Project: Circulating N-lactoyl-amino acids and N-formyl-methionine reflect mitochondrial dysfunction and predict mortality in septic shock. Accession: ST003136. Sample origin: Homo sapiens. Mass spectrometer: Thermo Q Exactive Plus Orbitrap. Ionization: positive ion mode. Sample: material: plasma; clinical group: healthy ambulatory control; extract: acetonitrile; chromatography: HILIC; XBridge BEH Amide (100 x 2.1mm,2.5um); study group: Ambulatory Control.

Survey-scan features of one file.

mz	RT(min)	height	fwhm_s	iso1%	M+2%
478.980	6.54	5.9e4	8	-	-
126.066	6.54	5.5e4	20	-	-
100.039	6.54	4.8e4	18	-	-
311.124	6.54	4.5e4	7	-	-
109.076	6.54	4.2e4	21	-	-
144.102	6.54	4.1e4	18	-	-
103.050	6.54	3.7e4	10	-	-
238.092	6.54	3.5e4	5	-	-
284.870	6.56	5.3e5	5	-	-
382.837	6.56	4.2e5	5	-	-
75.055	6.56	4.0e5	17	-	-
306.852	6.56	3.7e5	6	-	-
227.114	6.56	3.5e5	5	-	-
183.965	6.56	2.6e5	5	-	-
404.819	6.56	2.4e5	5	-	-
137.983	6.56	2.0e5	5	-	-
131.053	6.56	2.0e5	12	-	-
100.112	6.56	1.8e5	18	-	-
435.017	6.56	1.7e5	5	-	-
426.801	6.56	1.5e5	5	-	-
144.935	6.56	1.3e5	5	-	-
346.844	6.56	1.2e5	6	-	-
456.999	6.56	1.2e5	6	23	-
231.098	6.56	1.2e5	6	-	-
264.884	6.56	1.2e5	5	-	-
448.783	6.56	9.8e4	5	-	-
166.916	6.56	9.7e4	6	-	-
158.913	6.56	8.1e4	5	-	-
388.855	6.56	7.7e4	6	-	-
278.862	6.56	7.5e4	5	-	-
412.816	6.56	6.2e4	6	-	-
89.035	6.56	5.5e4	10	-	-
375.188	6.56	5.3e4	9	-	-
300.844	6.56	5.2e4	5	-	-
96.044	6.56	4.8e4	20	-	-
363.224	6.56	4.7e4	5	-	-
322.826	6.56	4.5e4	6	-	-
314.147	6.56	4.2e4	21	-	-
143.118	6.58	3.9e5	10	9	-
428.847	6.58	3.8e4	6	-	-
286.916	6.60	1.5e5	8	-	-
310.877	6.60	1.5e5	8	-	-
136.062	6.60	1.1e5	17	-	-
352.888	6.60	1.0e5	8	-	-
376.849	6.60	7.9e4	8	-	-
328.927	6.60	6.5e4	6	-	-
234.918	6.63	5.2e5	5	-	-
74.096	6.63	2.9e5	35	-	-
274.910	6.63	2.6e5	5	-	-
118.123	6.63	2.3e5	20	-	-
144.982	6.63	2.2e5	16	-	-
318.900	6.63	1.2e5	4	-	-
120.056	6.63	4.6e4	17	-	-
146.081	6.63	4.0e4	21	-	-
489.114	6.65	5.9e5	5	-	-
257.074	6.65	3.7e5	4	-	-
162.076	6.65	3.5e5	7	-	-
318.129	6.65	2.9e5	4	-	-
317.056	6.65	2.7e5	23	-	-
365.174	6.65	1.9e5	5	-	-
143.082	6.67	1.1e6	7	-	-
86.060	6.67	3.2e5	4	-	-
127.050	6.67	2.3e5	18	-	-
134.045	6.67	2.2e5	12	-	-
88.039	6.68	8.8e5	3	-	-
78.768	6.68	4.3e5	13	-	-
292.759	6.68	3.7e5	6	-	-
205.082	6.68	2.2e5	16	-	-
75.946	6.68	2.0e5	8	-	-
937.206	6.68	1.9e5	7	-	-
124.036	6.68	1.9e5	7	-	-
203.103	6.68	1.4e5	5	-	-
371.075	6.70	1.0e6	7	-	-
73.273	6.70	9.9e5	8	-	-
166.026	6.70	9.2e5	5	-	-
86.060	6.70	8.5e5	5	-	-
175.031	6.70	7.9e5	5	-	-
77.800	6.70	6.1e5	5	-	-
627.128	6.70	5.9e5	5	-	-
507.055	6.70	5.2e5	6	-	-
334.041	6.70	5.0e5	5	-	-
350.020	6.70	4.0e5	7	-	-
73.398	6.70	3.8e5	5	-	-
146.044	6.70	3.8e5	7	-	-
83.060	6.70	3.2e5	51	-	-
176.055	6.70	2.9e5	5	-	-
73.524	6.70	2.4e5	5	-	-
73.563	6.70	2.3e5	5	-	-
101.047	6.70	2.0e5	5	-	-
217.082	6.70	1.9e5	10	-	-
175.071	6.70	1.7e5	15	-	-
158.092	6.70	1.7e5	9	-	-
77.799	6.70	1.6e5	7	-	-
70.065	6.70	1.5e5	6	-	-
287.055	6.72	1.0e6	7	-	-
665.076	6.72	9.8e5	5	-	-
661.584	6.72	9.5e5	3	-	-
390.082	6.72	6.5e5	5	-	-
339.036	6.72	5.1e5	7	-	-
328.082	6.72	4.9e5	6	-	-
82.759	6.72	3.7e5	6	-	-
125.986	6.72	2.9e5	5	-	-
74.060	6.72	2.6e5	10	-	-
97.076	6.72	9.2e4	9	-	-
293.269	6.74	8.9e5	8	-	-
331.547	6.74	8.8e5	6	-	-
349.054	6.74	7.8e5	7	-	-
683.064	6.74	5.0e5	9	-	-
826.101	6.74	4.1e5	5	-	-
429.012	6.74	2.7e5	7	-	-
293.023	6.74	2.4e5	3	-	-
140.002	6.74	1.8e5	6	-	-
113.071	6.74	1.3e5	18	-	-
237.097	6.74	1.2e5	10	-	-
307.114	6.76	3.6e5	5	-	-
369.001	6.76	2.9e5	18	-	-
350.119	6.76	1.7e5	3	-	-
85.076	6.76	1.5e5	13	-	-
181.028	6.76	1.1e5	5	-	-
318.088	6.78	4.5e5	13	-	-
315.110	6.78	3.7e5	16	-	-
315.271	6.78	3.1e5	5	-	-
314.894	6.78	2.9e5	16	-	-
203.139	6.78	2.9e5	13	-	-
975.153	6.78	2.1e5	10	-	-
109.060	6.78	1.2e5	44	-	-
75.055	6.80	3.4e5	6	-	-
364.142	6.80	1.0e5	14	-	-
86.096	6.80	9.6e4	5	-	-
192.050	6.80	7.0e4	14	-	-
352.015	6.80	6.4e4	11	-	-
166.086	6.80	4.7e4	22	-	-
249.108	6.82	6.4e5	17	-	-
315.055	6.82	6.0e5	11	-	-
114.091	6.82	4.9e5	9	-	-
118.123	6.82	3.1e5	7	-	-
124.087	6.82	2.7e5	6	-	-
667.100	6.82	2.5e5	13	-	-
629.153	6.82	2.5e5	8	-	-
157.061	6.82	1.9e5	24	-	-
90.055	6.82	1.8e5	75	-	-
315.115	6.82	1.8e5	9	-	-
276.196	6.82	9.4e4	18	-	-
309.093	6.82	8.7e4	6	-	-
130.159	6.82	7.4e4	263	-	-
145.061	6.82	7.4e4	13	-	-
159.113	6.82	7.2e4	23	-	-
309.129	6.82	6.1e4	12	-	-
279.159	6.82	6.0e4	16	-	-
174.087	6.82	5.9e4	22	-	-
191.091	6.82	5.6e4	9	-	-
135.096	6.82	5.1e4	40	-	-
190.108	6.82	5.0e4	16	-	-
981.170	6.82	4.0e4	7	-	-
349.017	6.84	9.7e5	20	-	-
375.009	6.84	5.2e5	18	-	-
346.020	6.84	4.7e5	19	-	-
393.057	6.84	4.1e5	11	-	-
451.203	6.84	2.2e5	7	-	-
407.214	6.84	1.5e5	7	-	-
203.103	6.84	1.1e5	13	-	-
338.065	6.84	1.1e5	23	-	-
689.082	6.84	1.0e5	14	-	-
315.262	6.84	9.4e4	8	-	-
355.113	6.84	8.1e4	5	-	-
336.140	6.84	7.5e4	5	-	-
312.156	6.84	5.6e4	13	-	-
435.029	6.84	5.1e4	14	-	-
153.159	6.84	4.4e4	16	-	-
197.053	6.84	3.8e4	14	-	-
277.104	6.86	1.0e5	7	-	-
403.084	6.86	9.6e4	5	-	-
705.046	6.86	8.4e4	15	-	-
106.050	6.86	6.0e4	27	-	-
638.101	6.86	4.3e4	12	-	-
99.092	6.86	3.8e4	16	-	-
473.149	6.88	4.4e5	6	17	-
323.181	6.88	4.0e5	6	11	-
317.056	6.88	3.5e5	268	-	-
329.201	6.88	3.4e5	5	-	-
451.167	6.88	2.9e5	5	-	-
148.061	6.88	1.9e5	37	-	-
351.188	6.88	1.3e5	6	-	-
115.050	6.88	1.2e5	497	-	-
211.069	6.88	1.0e5	18	-	-
357.208	6.88	9.4e4	5	-	-
145.097	6.88	8.2e4	13	-	-
375.188	6.88	8.1e4	5	-	-
679.055	6.88	6.7e4	11	-	-
117.066	6.88	6.7e4	82	-	-
409.104	6.88	6.7e4	5	-	-
727.029	6.88	5.9e4	11	-	-
698.029	6.88	5.2e4	13	-	-
263.124	6.88	4.5e4	10	-	-
142.061	6.88	4.4e4	21	-	-
639.106	6.88	4.2e4	8	-	-
118.050	6.88	4.0e4	19	-	-
282.058	6.90	8.5e5	8	8	9
347.018	6.90	6.4e5	14	-	-
351.013	6.90	3.8e5	17	-	-
